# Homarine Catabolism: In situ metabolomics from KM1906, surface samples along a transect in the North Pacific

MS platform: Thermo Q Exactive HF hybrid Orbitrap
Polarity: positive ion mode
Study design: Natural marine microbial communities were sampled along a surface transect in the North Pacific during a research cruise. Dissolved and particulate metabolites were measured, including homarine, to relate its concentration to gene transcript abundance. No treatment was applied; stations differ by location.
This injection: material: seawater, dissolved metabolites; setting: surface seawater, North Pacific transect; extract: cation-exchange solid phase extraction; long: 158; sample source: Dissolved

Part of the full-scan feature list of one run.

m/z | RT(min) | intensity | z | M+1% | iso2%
118.123 | 3.94 | 9.3e4 | - | - | -
141.114 | 3.96 | 8.8e4 | - | - | -
100.113 | 3.99 | 1.2e5 | - | - | -
339.264 | 4.12 | 2.7e5 | - | - | -
143.054 | 4.37 | 2.6e5 | - | - | -
383.153 | 4.40 | 1.6e5 | 1 | 13 | -
116.107 | 4.45 | 2.5e5 | - | - | -
116.107 | 4.63 | 3.1e5 | - | - | -
128.954 | 4.65 | 2.2e5 | - | - | -
85.051 | 4.66 | 5.2e5 | 1 | 3 | -
96.045 | 4.80 | 3.7e6 | 1 | 6 | -
116.107 | 4.80 | 2.4e5 | - | - | -
125.071 | 4.80 | 2.2e5 | - | - | -
107.967 | 5.12 | 2.2e5 | - | - | -
292.014 | 5.15 | 9.0e4 | - | - | -
520.356 | 5.16 | 1.0e5 | - | - | -
296.046 | 5.24 | 2.8e6 | - | - | -
265.004 | 5.28 | 2.2e5 | - | - | -
97.084 | 5.35 | 2.4e5 | - | - | -
207.124 | 5.37 | 3.6e5 | - | - | -
97.084 | 5.43 | 3.2e5 | - | - | -
391.284 | 5.46 | 1.1e5 | - | - | -
269.035 | 5.47 | 2.9e5 | - | - | -
131.118 | 5.50 | 2.5e5 | - | - | -
97.084 | 5.52 | 3.2e5 | - | - | -
81.045 | 5.52 | 1.1e5 | - | - | -
90.092 | 5.56 | 1.0e5 | - | - | -
338.342 | 5.59 | 6.3e5 | 1 | 25 | -
80.050 | 5.59 | 1.1e5 | - | - | -
125.071 | 5.61 | 2.4e5 | - | - | -
83.061 | 5.62 | 3.7e6 | 1 | 5 | -
96.081 | 5.64 | 4.3e5 | - | - | -
75.100 | 5.64 | 1.9e5 | - | - | -
297.050 | 5.64 | 1.4e5 | - | - | -
313.143 | 5.64 | 1.1e5 | - | - | -
142.077 | 5.65 | 3.0e6 | 1 | 3 | 4
138.055 | 5.65 | 2.3e6 | 1 | 8 | -
114.092 | 5.65 | 5.6e5 | - | - | -
97.084 | 5.65 | 5.2e5 | 1 | 8 | -
112.062 | 5.65 | 9.1e4 | - | - | -
87.092 | 5.67 | 2.7e5 | - | - | -
141.113 | 5.67 | 1.1e5 | - | - | -
143.078 | 5.68 | 3.0e5 | 1 | 14 | -
199.127 | 5.68 | 2.8e5 | - | - | -
141.074 | 5.70 | 6.0e7 | - | - | -
142.080 | 5.70 | 1.8e7 | 1 | 8 | -
116.107 | 5.70 | 2.6e5 | - | - | -
140.068 | 5.71 | 2.4e5 | - | - | -
98.091 | 5.73 | 1.6e5 | - | - | -
130.159 | 5.74 | 2.2e5 | - | - | -
95.025 | 5.74 | 1.5e5 | - | - | -
96.081 | 5.85 | 4.2e5 | - | - | -
118.123 | 5.90 | 1.2e5 | - | - | -
61.040 | 5.94 | 1.3e6 | - | - | -
87.092 | 5.96 | 2.5e5 | - | - | -
128.131 | 6.02 | 9.4e4 | 1 | 11 | -
174.137 | 6.08 | 1.9e5 | - | - | -
128.131 | 6.13 | 1.1e5 | - | - | -
112.062 | 6.22 | 2.3e5 | - | - | -
128.131 | 6.22 | 9.1e4 | - | - | -
114.111 | 6.24 | 1.3e5 | - | - | -
116.107 | 6.25 | 2.3e5 | - | - | -
248.170 | 6.25 | 1.5e5 | - | - | -
131.118 | 6.29 | 2.3e5 | - | - | -
125.071 | 6.35 | 2.4e5 | - | - | -
247.167 | 6.38 | 1.1e6 | - | - | -
124.087 | 6.39 | 7.1e5 | - | - | -
100.113 | 6.41 | 1.2e5 | - | - | -
132.102 | 6.46 | 3.1e5 | - | - | -
125.071 | 6.47 | 2.4e5 | - | - | -
86.061 | 6.50 | 1.5e5 | - | - | -
141.113 | 6.57 | 9.0e4 | - | - | -
137.046 | 6.60 | 1.0e5 | - | - | -
120.093 | 6.63 | 1.4e5 | - | - | -
87.092 | 6.64 | 2.6e5 | - | - | -
128.954 | 6.69 | 2.4e5 | - | - | -
120.093 | 6.71 | 2.0e5 | - | - | -
125.071 | 6.74 | 2.1e5 | - | - | -
120.093 | 6.79 | 2.1e5 | - | - | -
76.076 | 6.98 | 8.0e5 | 1 | 3 | -
128.954 | 6.98 | 2.0e5 | - | - | -
245.981 | 6.98 | 1.4e5 | - | - | -
114.055 | 6.98 | 9.4e4 | - | - | -
287.007 | 7.02 | 1.7e5 | - | - | -
120.093 | 7.05 | 3.8e5 | 1 | 7 | -
139.050 | 7.05 | 9.8e4 | - | - | -
119.087 | 7.07 | 2.1e5 | - | - | -
117.049 | 7.10 | 2.6e6 | 1 | 2 | 2
225.207 | 7.10 | 1.3e5 | 1 | 19 | 17
100.113 | 7.12 | 1.4e5 | - | - | -
97.040 | 7.12 | 9.0e4 | - | - | -
112.062 | 7.13 | 3.1e5 | - | - | -
100.076 | 7.13 | 2.6e5 | - | - | -
125.071 | 7.13 | 2.3e5 | - | - | -
272.970 | 7.13 | 1.5e5 | - | - | -
127.073 | 7.13 | 1.3e5 | - | - | -
119.087 | 7.16 | 1.6e5 | - | - | -
96.081 | 7.18 | 3.6e5 | - | - | -
87.092 | 7.19 | 2.7e5 | - | - | -
132.102 | 7.19 | 2.5e5 | - | - | -
